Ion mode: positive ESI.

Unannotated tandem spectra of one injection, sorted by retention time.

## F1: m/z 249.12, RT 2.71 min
ions <- data.frame(productMz = c(161.096, 162.091, 188.094, 203.120, 204.101, 205.135, 216.089, 231.075, 231.113, 231.150, 232.096, 249.123),
  intensity = c(2, 2, 4, 9, 4, 2, 7, 3, 99, 4, 5, 100))

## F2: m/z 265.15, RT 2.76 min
ions <- data.frame(productMz = c(145.101, 159.080, 173.094, 174.092, 175.088, 176.107, 192.102, 203.118, 205.100, 219.116, 219.150, 220.094, 221.129, 229.097, 229.133, 230.082, 233.127, 237.123, 247.108, 247.144, 248.092, 248.128),
  intensity = c(3, 4, 5, 3, 3, 4, 5, 12, 3, 12, 12, 4, 5, 48, 13, 5, 4, 7, 100, 71, 11, 6))

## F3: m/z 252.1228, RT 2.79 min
ions <- data.frame(productMz = c(105.070, 160.075, 162.091, 164.071, 188.070, 188.106, 190.086, 190.122, 192.065, 192.100, 206.081, 206.117, 208.097, 216.066, 216.102, 216.121, 220.095, 234.043, 234.077, 234.113, 234.150, 252.123),
  intensity = c(5, 3, 2, 2, 5, 7, 6, 3, 2, 3, 5, 7, 2, 2, 31, 7, 3, 3, 16, 100, 5, 37))

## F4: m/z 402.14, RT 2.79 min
ions <- data.frame(productMz = c(83.049, 229.086, 231.100, 247.095, 257.117, 261.112, 275.091, 285.112, 293.102, 303.086, 303.122, 321.097, 321.133, 331.081, 331.117, 339.107, 349.092, 349.129, 367.102, 367.139, 384.161, 385.107),
  intensity = c(23, 24, 22, 21, 22, 20, 35, 28, 22, 48, 44, 64, 42, 20, 42, 45, 74, 52, 100, 67, 21, 34))

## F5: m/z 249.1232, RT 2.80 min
ions <- data.frame(productMz = c(188.094, 203.119, 204.101, 205.134, 216.089, 231.113, 232.097, 249.123),
  intensity = c(4, 8, 3, 2, 7, 100, 5, 75))

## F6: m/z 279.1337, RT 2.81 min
ions <- data.frame(productMz = c(124.075, 145.101, 147.092, 149.023, 163.087, 173.095, 203.119, 215.118, 216.102, 217.135, 219.113, 233.130, 234.111, 235.144, 243.114, 244.097, 247.108, 261.087, 261.123, 261.159, 262.107, 279.134),
  intensity = c(3, 2, 21, 5, 2, 3, 3, 3, 4, 4, 2, 7, 3, 4, 7, 2, 12, 3, 39, 4, 5, 100))

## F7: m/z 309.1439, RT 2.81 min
ions <- data.frame(productMz = c(124.076, 133.101, 175.074, 202.122, 203.105, 218.118, 231.102, 245.131, 246.112, 247.145, 249.121, 263.139, 264.123, 265.155, 273.123, 274.107, 277.118, 291.097, 291.133, 291.169, 292.118, 309.144),
  intensity = c(4, 3, 4, 4, 3, 3, 6, 6, 8, 6, 3, 10, 4, 6, 17, 5, 4, 14, 40, 5, 14, 100))

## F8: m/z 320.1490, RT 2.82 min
ions <- data.frame(productMz = c(96.081, 172.096, 193.085, 202.122, 202.159, 221.080, 230.117, 230.154, 239.091, 240.138, 246.148, 248.127, 256.132, 257.102, 258.148, 267.086, 276.159, 285.096, 302.114, 302.142, 302.176, 320.149),
  intensity = c(2, 2, 2, 7, 4, 2, 2, 59, 3, 5, 5, 2, 2, 2, 24, 3, 10, 4, 12, 3, 2, 100))

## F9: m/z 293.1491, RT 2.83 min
ions <- data.frame(productMz = c(109.065, 122.060, 124.076, 136.076, 206.118, 229.134, 230.118, 231.115, 231.149, 243.113, 247.106, 247.145, 249.160, 257.091, 257.129, 258.111, 261.124, 265.154, 275.103, 275.139, 276.124, 293.150),
  intensity = c(2, 2, 2, 1, 14, 2, 2, 3, 6, 4, 2, 8, 3, 1, 3, 2, 4, 2, 7, 26, 2, 100))

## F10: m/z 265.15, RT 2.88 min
ions <- data.frame(productMz = c(131.086, 159.080, 174.079, 174.092, 175.087, 176.107, 191.119, 192.101, 202.086, 203.118, 219.115, 219.150, 220.097, 221.129, 229.099, 229.134, 233.128, 237.123, 247.108, 247.144, 248.091, 248.127),
  intensity = c(5, 5, 17, 7, 10, 6, 10, 5, 5, 27, 28, 18, 7, 5, 17, 19, 8, 38, 100, 88, 6, 6))

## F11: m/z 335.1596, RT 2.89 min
ions <- data.frame(productMz = c(85.028, 91.021, 113.023, 117.070, 129.070, 143.086, 145.065, 185.027, 203.037, 229.133, 243.114, 251.046, 257.128, 271.100, 275.138, 285.124, 289.114, 299.131, 303.133, 317.112, 317.148, 335.160),
  intensity = c(8, 4, 4, 2, 2, 2, 2, 8, 10, 2, 9, 3, 5, 2, 6, 2, 4, 2, 47, 7, 12, 100))

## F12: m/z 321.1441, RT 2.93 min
ions <- data.frame(productMz = c(95.049, 143.086, 157.101, 173.096, 201.091, 229.097, 230.102, 243.114, 245.128, 257.120, 259.144, 261.122, 275.096, 275.134, 277.154, 285.122, 289.118, 303.095, 303.133, 303.168, 304.114, 321.144),
  intensity = c(3, 3, 4, 4, 3, 5, 5, 6, 3, 3, 4, 5, 3, 6, 3, 4, 70, 7, 29, 3, 4, 100))

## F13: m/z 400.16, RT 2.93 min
ions <- data.frame(productMz = c(215.108, 227.107, 231.101, 255.101, 273.112, 283.095, 291.122, 301.107, 301.143, 319.080, 319.117, 329.101, 337.090, 337.129, 347.112, 347.149, 365.085, 365.123, 382.111, 382.152, 383.135, 400.155),
  intensity = c(20, 23, 19, 23, 29, 22, 20, 58, 20, 27, 62, 29, 20, 36, 87, 19, 31, 100, 19, 29, 64, 24))

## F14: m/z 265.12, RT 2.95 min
ions <- data.frame(productMz = c(120.081, 124.076, 159.080, 173.095, 176.107, 201.091, 202.087, 203.119, 203.154, 219.113, 219.150, 220.097, 221.129, 229.134, 233.094, 233.128, 237.125, 247.108, 247.144, 248.091, 248.128, 265.119),
  intensity = c(6, 4, 5, 4, 4, 4, 4, 6, 4, 8, 20, 6, 4, 27, 4, 5, 4, 35, 100, 6, 5, 80))

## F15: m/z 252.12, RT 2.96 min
ions <- data.frame(productMz = c(160.076, 162.091, 164.106, 178.086, 188.071, 188.106, 190.087, 190.122, 192.064, 192.101, 206.080, 206.117, 206.153, 208.133, 216.067, 216.102, 216.121, 220.095, 234.077, 234.112, 234.149, 252.122),
  intensity = c(4, 4, 6, 4, 4, 15, 7, 5, 5, 6, 12, 15, 5, 4, 6, 90, 20, 7, 28, 100, 21, 64))

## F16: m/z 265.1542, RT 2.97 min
ions <- data.frame(productMz = c(105.070, 120.081, 124.075, 131.085, 159.080, 173.096, 174.091, 176.107, 201.141, 203.119, 203.155, 219.113, 219.150, 220.097, 221.129, 229.134, 233.128, 247.108, 247.144, 248.091, 248.127, 265.155),
  intensity = c(2, 4, 2, 2, 2, 2, 2, 2, 2, 3, 2, 3, 8, 2, 2, 12, 3, 13, 45, 2, 2, 100))

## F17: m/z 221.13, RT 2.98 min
ions <- data.frame(productMz = c(119.085, 133.101, 146.084, 147.081, 160.099, 161.096, 175.073, 175.088, 175.123, 188.094, 193.134, 203.082, 203.118, 221.128),
  intensity = c(2, 2, 2, 2, 3, 3, 3, 3, 9, 5, 2, 4, 100, 88))

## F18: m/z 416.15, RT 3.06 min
ions <- data.frame(productMz = c(103.039, 243.101, 245.116, 271.096, 273.112, 275.092, 289.107, 299.096, 299.128, 307.118, 317.102, 317.138, 335.112, 335.149, 345.096, 345.134, 353.123, 363.107, 363.145, 381.116, 381.156, 399.126),
  intensity = c(28, 26, 20, 32, 26, 21, 40, 22, 21, 22, 67, 33, 75, 22, 33, 32, 47, 89, 39, 100, 24, 37))

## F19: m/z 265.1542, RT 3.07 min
ions <- data.frame(productMz = c(124.077, 219.114, 219.150, 229.134, 247.111, 247.144, 265.154),
  intensity = c(2, 2, 20, 4, 3, 73, 100))

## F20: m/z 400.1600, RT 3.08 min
ions <- data.frame(productMz = c(164.143, 213.091, 227.107, 229.122, 231.102, 255.102, 257.117, 273.112, 283.096, 301.107, 319.081, 319.118, 329.101, 329.138, 337.128, 347.112, 347.150, 364.143, 365.085, 365.123, 365.161, 383.134),
  intensity = c(25, 16, 15, 17, 15, 19, 19, 31, 18, 43, 21, 54, 27, 17, 33, 77, 22, 21, 23, 100, 22, 53))

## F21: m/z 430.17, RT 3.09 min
ions <- data.frame(productMz = c(215.107, 243.102, 285.111, 287.127, 289.105, 303.087, 303.123, 313.106, 331.080, 331.117, 335.112, 349.091, 349.128, 359.112, 359.150, 367.098, 367.140, 377.084, 377.123, 395.094, 395.136, 413.152),
  intensity = c(22, 26, 35, 24, 26, 25, 32, 39, 24, 69, 26, 37, 84, 45, 25, 27, 32, 27, 100, 40, 95, 22))

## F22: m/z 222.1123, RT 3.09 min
ions <- data.frame(productMz = c(111.044, 120.081, 141.054, 147.068, 148.075, 148.111, 160.075, 161.083, 162.091, 163.075, 166.086, 175.063, 176.070, 176.107, 194.117, 204.065, 204.102, 204.139, 222.112),
  intensity = c(3, 4, 2, 4, 2, 2, 2, 6, 3, 2, 2, 4, 7, 35, 5, 6, 100, 7, 90))

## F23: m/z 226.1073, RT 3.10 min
ions <- data.frame(productMz = c(81.070, 84.081, 109.065, 124.076, 137.060, 138.091, 143.070, 152.107, 162.090, 164.071, 166.086, 166.158, 180.065, 180.084, 180.101, 190.085, 208.060, 208.097, 208.133, 208.169, 209.081, 226.107),
  intensity = c(8, 41, 6, 9, 51, 10, 6, 6, 10, 6, 21, 5, 8, 7, 35, 8, 11, 95, 11, 12, 12, 100))

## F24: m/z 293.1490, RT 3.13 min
ions <- data.frame(productMz = c(122.060, 124.076, 136.076, 147.092, 159.080, 187.111, 229.137, 231.149, 233.130, 243.112, 247.106, 247.145, 248.128, 249.161, 257.127, 258.112, 261.123, 275.102, 275.138, 276.087, 276.123, 293.150),
  intensity = c(4, 3, 3, 4, 2, 2, 3, 2, 4, 4, 3, 5, 3, 3, 3, 3, 6, 8, 37, 3, 6, 100))

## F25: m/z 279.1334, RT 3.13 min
ions <- data.frame(productMz = c(120.081, 124.076, 147.091, 149.023, 163.087, 173.096, 188.107, 203.118, 216.102, 218.118, 233.132, 234.112, 235.145, 243.114, 247.071, 247.108, 248.091, 261.088, 261.123, 261.159, 262.106, 279.134),
  intensity = c(4, 5, 73, 6, 10, 5, 4, 9, 5, 5, 9, 7, 4, 11, 6, 22, 4, 6, 42, 7, 9, 100))

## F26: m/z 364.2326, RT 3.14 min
ions <- data.frame(productMz = c(81.070, 93.070, 95.049, 95.086, 102.055, 105.070, 107.085, 119.086, 120.065, 124.112, 131.085, 133.101, 135.080, 145.101, 147.117, 283.117, 311.112, 328.212, 329.118, 332.185, 346.133, 346.223),
  intensity = c(4, 4, 3, 3, 59, 5, 5, 4, 22, 4, 3, 5, 3, 4, 4, 5, 4, 14, 3, 11, 10, 100))

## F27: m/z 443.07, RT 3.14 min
ions <- data.frame(productMz = c(185.092, 186.100, 198.100, 198.961, 200.116, 213.090, 230.090, 244.105, 245.113, 259.129, 297.111, 299.127, 315.155, 343.117, 361.130, 362.127, 390.122, 407.137, 408.136, 425.150, 426.144, 443.066),
  intensity = c(56, 8, 5, 49, 4, 5, 7, 30, 100, 5, 4, 4, 8, 4, 4, 4, 5, 5, 7, 4, 4, 31))

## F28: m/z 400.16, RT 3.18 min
ions <- data.frame(productMz = c(227.106, 229.122, 245.116, 255.101, 257.117, 259.096, 273.112, 283.095, 301.106, 301.143, 319.117, 329.101, 329.139, 337.128, 347.112, 347.149, 364.143, 365.085, 365.123, 365.161, 383.134, 400.156),
  intensity = c(18, 18, 19, 19, 17, 22, 38, 20, 49, 22, 57, 28, 21, 37, 80, 32, 17, 24, 100, 22, 51, 19))

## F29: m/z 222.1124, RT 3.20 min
ions <- data.frame(productMz = c(120.081, 161.083, 162.091, 166.086, 176.070, 176.106, 176.142, 190.085, 204.065, 204.102, 204.139, 222.111),
  intensity = c(9, 7, 2, 4, 3, 14, 3, 2, 3, 100, 6, 43))

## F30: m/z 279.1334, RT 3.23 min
ions <- data.frame(productMz = c(124.076, 145.101, 146.084, 147.092, 149.023, 163.087, 173.095, 175.124, 188.094, 188.107, 203.118, 216.102, 233.131, 234.112, 247.072, 247.107, 261.123, 261.159, 262.107, 279.133),
  intensity = c(2, 2, 3, 100, 2, 4, 2, 3, 4, 3, 19, 4, 4, 3, 3, 43, 8, 3, 4, 37))

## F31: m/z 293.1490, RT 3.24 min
ions <- data.frame(productMz = c(122.060, 124.076, 138.091, 152.070, 154.050, 159.080, 159.117, 229.136, 230.118, 231.150, 232.133, 233.130, 243.113, 247.146, 248.128, 257.127, 258.112, 261.123, 275.103, 275.139, 276.123, 293.150),
  intensity = c(3, 4, 3, 3, 3, 2, 2, 4, 3, 3, 3, 4, 9, 6, 4, 4, 4, 11, 8, 42, 5, 100))

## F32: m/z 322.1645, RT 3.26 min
ions <- data.frame(productMz = c(96.081, 202.122, 230.118, 230.154, 232.133, 244.096, 251.127, 258.111, 258.149, 260.129, 269.138, 276.123, 276.159, 286.112, 286.145, 290.100, 304.082, 304.119, 304.154, 304.190, 305.149, 322.165),
  intensity = c(1, 1, 1, 4, 1, 1, 1, 1, 1, 1, 2, 4, 4, 1, 1, 1, 1, 3, 4, 1, 1, 100))

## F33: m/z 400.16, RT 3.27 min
ions <- data.frame(productMz = c(229.122, 255.102, 257.117, 259.096, 273.112, 283.097, 291.122, 301.107, 301.143, 319.117, 319.154, 329.101, 329.138, 337.128, 347.112, 347.150, 365.086, 365.123, 365.161, 382.150, 383.133, 400.161),
  intensity = c(21, 20, 19, 20, 41, 19, 20, 47, 25, 71, 20, 28, 29, 40, 81, 27, 21, 100, 26, 20, 57, 21))

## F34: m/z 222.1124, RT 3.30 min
ions <- data.frame(productMz = c(108.081, 147.068, 148.076, 162.054, 162.090, 175.063, 176.070, 176.107, 176.141, 190.085, 194.080, 194.117, 204.068, 204.102, 204.137, 222.112),
  intensity = c(3, 3, 3, 2, 2, 9, 11, 14, 2, 4, 3, 4, 6, 100, 9, 74))

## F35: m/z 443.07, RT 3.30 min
ions <- data.frame(productMz = c(185.092, 186.100, 198.099, 198.961, 199.110, 200.116, 213.089, 230.090, 243.101, 244.105, 245.113, 255.100, 259.130, 269.117, 315.155, 362.127, 379.139, 390.123, 407.136, 408.136, 425.133, 443.066),
  intensity = c(50, 9, 5, 44, 3, 4, 3, 7, 3, 28, 100, 3, 3, 3, 7, 3, 3, 3, 3, 5, 4, 29))

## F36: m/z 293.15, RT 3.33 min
ions <- data.frame(productMz = c(124.076, 136.076, 138.055, 138.091, 150.091, 187.111, 202.123, 229.135, 230.117, 231.149, 233.130, 243.113, 247.143, 248.128, 249.159, 257.128, 258.112, 261.123, 275.103, 275.139, 276.123, 293.150),
  intensity = c(4, 2, 3, 4, 4, 3, 2, 6, 3, 3, 4, 8, 8, 5, 3, 7, 7, 8, 7, 57, 7, 100))

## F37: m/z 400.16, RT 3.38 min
ions <- data.frame(productMz = c(227.106, 229.122, 231.101, 255.102, 257.117, 259.096, 273.111, 283.099, 287.091, 291.122, 301.106, 301.143, 319.117, 329.102, 337.128, 347.112, 347.149, 365.085, 365.123, 365.160, 383.133, 400.157),
  intensity = c(17, 17, 19, 22, 20, 16, 33, 16, 16, 25, 49, 25, 64, 29, 33, 76, 29, 17, 100, 23, 53, 18))

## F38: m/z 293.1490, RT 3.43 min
ions <- data.frame(productMz = c(124.075, 152.070, 159.080, 159.117, 173.096, 187.110, 229.135, 231.150, 232.134, 233.128, 243.113, 247.145, 248.128, 249.160, 257.128, 258.112, 261.123, 275.103, 275.138, 275.172, 276.122, 293.149),
  intensity = c(2, 2, 2, 2, 2, 2, 5, 2, 2, 2, 2, 10, 6, 3, 4, 2, 4, 4, 55, 2, 4, 100))

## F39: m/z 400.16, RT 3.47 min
ions <- data.frame(productMz = c(215.106, 227.106, 229.122, 231.102, 255.102, 257.117, 259.096, 273.112, 275.128, 291.122, 301.106, 301.143, 319.117, 319.153, 329.101, 329.139, 337.128, 347.112, 347.149, 365.123, 365.160, 383.132),
  intensity = c(17, 18, 21, 16, 21, 20, 21, 40, 17, 22, 53, 29, 69, 20, 31, 23, 47, 75, 36, 100, 22, 53))

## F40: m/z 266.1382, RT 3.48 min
ions <- data.frame(productMz = c(154.122, 174.090, 176.105, 180.138, 188.107, 194.117, 198.149, 202.085, 202.122, 204.101, 206.081, 206.116, 220.097, 220.132, 222.113, 230.084, 230.117, 234.112, 248.091, 248.128, 248.163, 266.139),
  intensity = c(9, 4, 3, 7, 4, 8, 5, 4, 8, 5, 5, 4, 7, 6, 4, 3, 46, 7, 23, 100, 3, 100))

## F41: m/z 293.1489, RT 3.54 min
ions <- data.frame(productMz = c(95.049, 124.075, 136.076, 145.101, 152.071, 173.096, 187.111, 201.091, 202.122, 204.138, 230.118, 232.134, 247.106, 247.143, 248.128, 257.126, 258.112, 261.123, 275.102, 275.139, 276.122, 293.149),
  intensity = c(3, 3, 3, 2, 3, 3, 3, 2, 4, 4, 4, 3, 3, 7, 11, 3, 3, 6, 5, 40, 7, 100))

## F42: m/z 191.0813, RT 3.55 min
ions <- data.frame(productMz = c(105.070, 117.070, 131.086, 145.065, 145.101, 147.055, 163.075, 173.071, 173.108, 191.081),
  intensity = c(2, 2, 2, 2, 4, 65, 1, 20, 4, 100))

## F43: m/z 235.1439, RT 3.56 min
ions <- data.frame(productMz = c(146.084, 175.123, 188.094, 203.118, 217.097, 217.134, 235.144),
  intensity = c(4, 6, 3, 100, 2, 14, 46))

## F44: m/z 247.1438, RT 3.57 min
ions <- data.frame(productMz = c(105.070, 119.086, 131.086, 145.101, 157.101, 159.081, 159.116, 173.095, 186.115, 187.124, 201.088, 201.139, 203.154, 214.110, 229.060, 229.097, 229.134, 230.116, 232.121, 247.144),
  intensity = c(1, 1, 1, 2, 1, 1, 1, 1, 2, 1, 2, 12, 3, 1, 1, 2, 48, 1, 2, 100))

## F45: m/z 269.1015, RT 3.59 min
ions <- data.frame(productMz = c(83.049, 97.065, 119.085, 133.101, 135.080, 137.060, 149.096, 153.091, 159.080, 161.096, 163.075, 177.091, 191.106, 195.101, 205.086, 205.122, 223.096, 233.116, 251.087, 251.130, 252.122, 269.101),
  intensity = c(11, 14, 11, 13, 11, 14, 18, 11, 12, 14, 13, 36, 11, 17, 51, 12, 100, 16, 12, 12, 34, 44))

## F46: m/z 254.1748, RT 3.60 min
ions <- data.frame(productMz = c(81.070, 95.085, 96.081, 105.070, 107.085, 114.091, 119.086, 140.107, 150.091, 152.107, 164.107, 190.085, 190.122, 190.159, 194.154, 208.096, 208.170, 218.154, 236.092, 236.129, 236.164, 254.175),
  intensity = c(1, 1, 2, 2, 1, 4, 1, 1, 1, 2, 1, 1, 1, 1, 1, 2, 2, 18, 3, 2, 15, 100))

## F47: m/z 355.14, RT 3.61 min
ions <- data.frame(productMz = c(109.065, 161.096, 173.096, 189.091, 199.112, 201.091, 203.106, 217.122, 219.101, 227.107, 229.122, 231.101, 245.117, 273.112, 291.123, 301.107, 309.136, 319.120, 320.115, 337.133, 338.125, 355.141),
  intensity = c(35, 39, 44, 42, 34, 36, 49, 35, 35, 47, 34, 55, 54, 85, 95, 52, 38, 91, 49, 100, 58, 89))

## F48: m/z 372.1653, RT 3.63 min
ions <- data.frame(productMz = c(99.044, 143.026, 203.106, 217.122, 227.107, 231.101, 245.118, 273.112, 291.086, 291.122, 301.106, 301.142, 309.096, 309.133, 319.080, 319.117, 319.154, 337.091, 337.128, 337.165, 355.101, 355.139),
  intensity = c(44, 23, 18, 16, 18, 19, 30, 46, 24, 55, 25, 16, 23, 34, 18, 76, 24, 36, 100, 18, 17, 51))

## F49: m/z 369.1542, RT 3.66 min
ions <- data.frame(productMz = c(105.070, 109.065, 157.101, 189.091, 201.090, 203.106, 215.106, 241.122, 245.117, 259.095, 269.117, 287.091, 287.127, 305.102, 305.139, 315.123, 323.114, 333.097, 333.134, 351.109, 351.153, 352.143),
  intensity = c(51, 53, 49, 59, 49, 54, 55, 53, 53, 54, 58, 59, 97, 80, 69, 56, 53, 54, 100, 68, 77, 73))

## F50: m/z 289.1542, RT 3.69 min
ions <- data.frame(productMz = c(214.110, 229.134, 242.104, 244.096, 257.128, 271.107, 271.141, 272.091, 289.155),
  intensity = c(3, 11, 3, 3, 100, 12, 2, 2, 40))

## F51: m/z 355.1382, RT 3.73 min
ions <- data.frame(productMz = c(157.101, 173.096, 175.075, 177.091, 187.112, 189.091, 203.107, 217.085, 217.122, 227.107, 229.122, 231.101, 245.117, 273.112, 291.123, 301.107, 309.136, 319.118, 320.116, 337.132, 338.126, 355.137),
  intensity = c(48, 49, 40, 38, 40, 42, 53, 39, 43, 42, 42, 51, 80, 98, 94, 41, 47, 83, 40, 100, 59, 72))

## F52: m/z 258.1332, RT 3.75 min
ions <- data.frame(productMz = c(98.060, 107.086, 123.080, 135.080, 162.091, 163.075, 165.091, 177.091, 180.102, 181.086, 182.154, 195.101, 198.112, 205.086, 205.122, 208.097, 223.061, 223.097, 223.132, 226.107, 240.122, 241.107),
  intensity = c(9, 6, 7, 11, 40, 6, 12, 10, 49, 8, 12, 10, 8, 8, 7, 76, 6, 15, 11, 100, 11, 13))

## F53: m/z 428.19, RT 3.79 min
ions <- data.frame(productMz = c(241.121, 255.102, 257.117, 269.117, 273.112, 287.127, 301.107, 301.143, 311.128, 319.117, 329.101, 329.138, 347.112, 347.149, 357.133, 365.123, 375.106, 375.144, 393.116, 393.155, 411.120, 411.169),
  intensity = c(28, 27, 31, 28, 25, 25, 46, 38, 39, 29, 58, 82, 81, 70, 51, 53, 69, 98, 96, 100, 62, 25))

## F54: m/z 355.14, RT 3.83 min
ions <- data.frame(productMz = c(131.085, 157.101, 161.096, 173.096, 185.096, 187.112, 189.090, 199.111, 201.128, 203.106, 217.086, 227.106, 231.101, 245.117, 273.112, 291.123, 301.107, 309.135, 319.118, 337.128, 338.124, 355.137),
  intensity = c(34, 36, 38, 37, 36, 42, 39, 35, 35, 52, 38, 50, 58, 63, 100, 96, 39, 43, 65, 85, 35, 65))

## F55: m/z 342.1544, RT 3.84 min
ions <- data.frame(productMz = c(80.050, 87.044, 97.065, 98.060, 159.081, 163.086, 215.107, 233.117, 243.101, 261.112, 279.123, 282.133, 289.106, 289.142, 306.135, 307.080, 307.117, 307.153, 324.108, 324.144, 325.127, 342.159),
  intensity = c(76, 26, 23, 49, 25, 53, 27, 28, 30, 62, 50, 88, 57, 24, 28, 23, 100, 29, 28, 36, 90, 44))

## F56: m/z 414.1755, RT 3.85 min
ions <- data.frame(productMz = c(227.106, 269.117, 271.133, 273.112, 287.091, 287.127, 297.112, 305.138, 315.122, 333.096, 333.133, 343.117, 351.106, 351.144, 361.090, 361.128, 361.165, 379.100, 379.139, 397.110, 397.152, 414.177),
  intensity = c(22, 23, 18, 23, 17, 30, 27, 18, 52, 25, 70, 41, 20, 35, 17, 81, 18, 38, 100, 18, 44, 33))

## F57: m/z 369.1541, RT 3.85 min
ions <- data.frame(productMz = c(161.096, 175.075, 189.090, 203.106, 215.107, 217.086, 217.122, 241.122, 245.116, 259.095, 259.133, 269.117, 287.091, 287.127, 305.102, 305.139, 315.122, 323.112, 333.134, 334.133, 351.108, 351.147),
  intensity = c(48, 52, 49, 52, 59, 46, 45, 56, 51, 57, 63, 56, 56, 100, 69, 74, 70, 47, 91, 52, 59, 97))

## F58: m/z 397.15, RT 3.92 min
ions <- data.frame(productMz = c(159.117, 171.117, 173.096, 201.091, 227.107, 229.122, 241.123, 245.116, 255.101, 269.117, 273.112, 287.128, 291.123, 297.112, 315.122, 333.133, 343.118, 343.152, 351.145, 361.127, 379.141, 380.133),
  intensity = c(35, 34, 38, 35, 44, 35, 45, 41, 39, 45, 58, 55, 33, 43, 94, 82, 40, 32, 40, 81, 100, 48))

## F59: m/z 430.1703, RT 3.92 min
ions <- data.frame(productMz = c(241.122, 257.117, 285.112, 287.127, 289.107, 303.122, 313.106, 313.143, 321.133, 331.117, 331.154, 335.111, 349.128, 349.165, 359.111, 359.149, 367.138, 377.123, 377.160, 395.130, 395.171, 413.141),
  intensity = c(19, 23, 28, 18, 22, 42, 27, 26, 19, 68, 28, 19, 73, 20, 41, 33, 41, 88, 42, 100, 22, 36))

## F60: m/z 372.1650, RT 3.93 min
ions <- data.frame(productMz = c(203.107, 227.107, 229.122, 231.101, 245.117, 263.127, 273.112, 275.127, 277.107, 291.087, 291.122, 295.117, 301.107, 301.143, 309.096, 309.133, 319.117, 319.154, 337.091, 337.128, 337.165, 355.139),
  intensity = c(18, 17, 16, 20, 28, 21, 45, 16, 19, 18, 64, 16, 29, 21, 17, 38, 64, 33, 23, 100, 22, 43))

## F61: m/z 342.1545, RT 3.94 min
ions <- data.frame(productMz = c(80.050, 87.044, 98.060, 158.071, 159.080, 160.076, 204.078, 215.107, 233.117, 243.102, 250.129, 261.112, 279.122, 282.133, 282.996, 289.106, 289.142, 306.135, 307.117, 307.153, 324.145, 325.127),
  intensity = c(100, 27, 56, 41, 43, 23, 23, 26, 32, 22, 23, 60, 54, 97, 34, 53, 26, 26, 89, 25, 38, 76))

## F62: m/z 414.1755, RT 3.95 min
ions <- data.frame(productMz = c(227.107, 245.116, 269.117, 271.133, 273.112, 287.127, 297.111, 305.137, 315.122, 319.117, 333.096, 333.133, 343.117, 343.154, 351.144, 361.090, 361.127, 361.166, 379.100, 379.139, 397.151, 414.175),
  intensity = c(21, 22, 23, 24, 24, 36, 23, 22, 58, 19, 19, 74, 32, 23, 40, 19, 76, 27, 32, 100, 51, 32))

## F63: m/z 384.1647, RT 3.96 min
ions <- data.frame(productMz = c(85.065, 99.044, 215.106, 257.117, 275.128, 285.111, 285.147, 303.122, 303.158, 313.107, 313.143, 321.133, 331.117, 331.154, 348.146, 349.091, 349.128, 349.165, 366.113, 366.156, 367.139, 384.168),
  intensity = c(17, 19, 20, 34, 20, 37, 21, 63, 17, 18, 16, 43, 61, 30, 18, 16, 100, 26, 22, 28, 78, 31))
